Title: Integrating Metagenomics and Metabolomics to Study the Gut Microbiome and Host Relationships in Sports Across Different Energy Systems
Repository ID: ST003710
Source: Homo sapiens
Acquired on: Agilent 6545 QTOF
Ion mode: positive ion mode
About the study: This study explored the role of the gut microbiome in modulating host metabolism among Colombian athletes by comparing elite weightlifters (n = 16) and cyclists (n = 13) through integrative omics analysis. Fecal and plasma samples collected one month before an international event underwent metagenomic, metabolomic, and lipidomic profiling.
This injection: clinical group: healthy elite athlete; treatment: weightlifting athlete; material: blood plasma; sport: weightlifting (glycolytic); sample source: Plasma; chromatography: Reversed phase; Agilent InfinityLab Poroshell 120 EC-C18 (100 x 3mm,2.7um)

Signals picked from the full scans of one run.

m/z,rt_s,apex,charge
732.555,759,5.7e4,1
794.607,759,3.1e4,1
810.600,759,2.8e4,1
768.591,759,2.7e4,1
756.556,759,2.0e4,1
812.617,759,1.7e4,1
703.576,759,1.6e4,1
744.591,759,1.4e4,1
674.506,760,2.3e4,1
630.480,762,2.6e4,1
586.453,764,2.4e4,1
542.427,766,2.7e4,1
498.401,768,2.3e4,1
454.375,769,2.0e4,1
339.196,769,1.3e4,1
118.086,769,1.2e4,-
430.390,770,5.5e4,1
393.322,770,1.2e4,1
410.348,770,1.0e4,1
482.325,771,9.8e3,1
349.296,771,9.7e3,1
428.374,773,6.0e4,1
854.584,773,1.0e4,1
810.559,775,2.2e4,1
524.373,776,1.1e6,1
184.074,776,1.2e5,1
546.354,776,9.1e4,1
360.364,776,3.0e4,1
1047.737,776,2.2e4,-
562.328,776,1.8e4,1
125.000,776,9.5e3,-
766.532,777,3.2e4,1
722.506,779,4.1e4,1
678.480,782,4.8e4,1
634.453,784,5.3e4,1
590.427,786,4.6e4,1
482.325,787,1.0e5,1
546.400,787,3.5e4,1
341.306,787,1.3e4,1
502.374,789,2.5e4,1
338.342,789,1.1e4,-
804.553,790,2.0e4,-
780.553,790,1.6e4,-
458.348,790,1.2e4,1
547.358,792,5.2e4,1
562.328,792,4.3e4,1
525.378,793,1.3e6,1
1047.739,793,1.0e6,1
524.493,793,2.6e5,-
1069.719,793,7.8e4,1
184.074,793,6.0e4,1
104.107,793,5.6e4,1
506.362,793,2.1e4,1
1058.721,793,1.9e4,2
552.332,793,1.8e4,2
814.014,793,1.4e4,2
1074.194,793,1.3e4,2
1076.697,793,1.2e4,-
626.298,794,9.8e3,1
546.354,795,1.8e5,-
257.190,798,2.0e4,1
550.388,810,5.0e4,1
185.117,811,4.0e4,1
139.112,811,2.7e4,1
121.101,811,1.5e4,-
309.204,811,1.2e4,1
505.351,814,1.1e4,1
111.117,816,3.3e4,1
466.330,816,1.9e4,1
69.070,816,1.4e4,-
510.393,821,4.8e4,1
508.377,822,3.5e4,1
521.421,822,1.8e4,1
481.351,824,1.1e4,1
781.556,824,9.3e3,-
75.946,831,1.1e4,-
485.290,833,1.6e4,-
804.553,836,2.8e4,-
538.388,843,1.6e4,1
485.293,844,1.3e6,1
133.101,844,3.5e5,1
507.273,844,3.1e5,1
502.318,844,3.1e5,1
523.247,844,2.2e5,1
189.113,844,2.1e5,1
986.601,844,1.8e5,1
337.202,844,1.6e5,1
149.096,844,1.6e5,1
171.102,844,1.3e5,1
991.556,844,1.1e5,1
127.076,844,4.6e4,1
530.349,844,4.3e4,1
153.091,844,4.0e4,1
104.062,844,3.7e4,-
1007.530,844,3.6e4,1
111.081,844,2.9e4,1
351.181,844,2.8e4,1
85.065,844,2.3e4,-
105.070,844,2.1e4,-
319.191,844,2.1e4,1
516.333,844,2.0e4,1
467.280,844,1.9e4,1
118.086,844,1.4e4,-
147.080,844,1.4e4,-
103.054,844,1.3e4,-
125.096,844,1.2e4,-
340.395,844,1.2e4,1
586.375,844,1.1e4,1
223.064,847,1.1e4,-
507.366,848,1.8e4,-
481.351,849,2.1e4,1
281.248,849,1.1e4,-
389.342,852,1.9e4,1
407.353,852,1.7e4,1
465.356,852,1.1e4,1
223.064,853,1.3e4,-
352.322,854,1.2e4,1
507.366,858,1.4e4,1
427.304,859,1.4e4,1
782.630,865,4.5e4,-
758.627,865,3.3e4,-
489.356,866,9.6e3,1
149.024,867,3.8e4,1
398.233,868,3.4e4,1
509.382,871,3.8e4,1
281.248,872,1.1e4,1
98.961,876,1.5e4,-
787.662,878,1.0e4,-
572.453,879,1.4e4,1
311.164,881,1.9e4,1
697.527,884,2.0e4,1
584.437,884,9.2e3,1
782.572,885,5.0e5,1
675.545,885,1.3e5,1
540.411,888,1.1e4,1
310.311,888,9.2e3,1
313.274,888,2.0e4,-
509.382,891,2.1e4,1
368.426,892,9.4e4,1
281.248,892,1.0e4,1
496.385,892,9.5e3,1
535.398,893,9.5e3,-
282.280,893,9.2e3,-
552.403,894,2.9e4,1
269.227,894,1.1e4,-
452.359,898,9.4e3,-
489.356,904,1.3e4,1
475.340,904,1.0e4,-
313.275,905,6.0e4,1
239.238,905,3.2e4,1
353.267,905,1.9e4,-
507.367,905,1.5e4,1
257.248,905,1.5e4,-
109.101,905,1.3e4,-
691.531,905,1.2e4,1
95.086,905,1.1e4,-
619.492,905,9.7e3,1
376.319,906,1.1e4,-
535.399,907,1.6e4,1
415.322,907,1.0e4,-
804.553,908,1.0e5,1
754.538,908,5.6e4,1
830.569,908,5.2e4,1
834.601,908,4.1e4,1
337.167,908,2.0e4,-
816.590,908,1.8e4,1
281.248,908,1.6e4,1
790.574,908,1.5e4,1
778.537,908,1.3e4,1
820.527,908,1.2e4,1
339.163,908,9.8e3,-
808.586,909,2.5e5,1
732.556,909,1.8e5,1
725.558,909,8.4e4,1
756.555,909,5.9e4,1
782.631,909,5.2e4,-
744.590,909,2.8e4,-
732.608,909,2.6e4,1
795.611,910,3.3e4,-
787.663,910,1.5e4,-
336.327,912,1.2e4,-
535.398,918,1.0e4,-
281.248,919,1.2e4,1
757.621,919,1.0e4,-
731.606,920,2.2e4,-
455.374,920,9.4e3,1
825.483,922,9.4e3,-
512.468,923,1.5e4,1
703.577,925,8.2e5,1
538.484,925,9.8e3,1
701.617,926,4.4e4,-
723.543,926,3.2e4,1
184.074,927,6.1e4,-
701.562,928,4.5e5,1
741.532,928,1.0e4,-
371.102,931,2.0e4,1
371.101,936,1.3e4,-
521.421,938,1.3e4,-
786.658,939,2.9e4,-
469.390,949,9.6e4,1
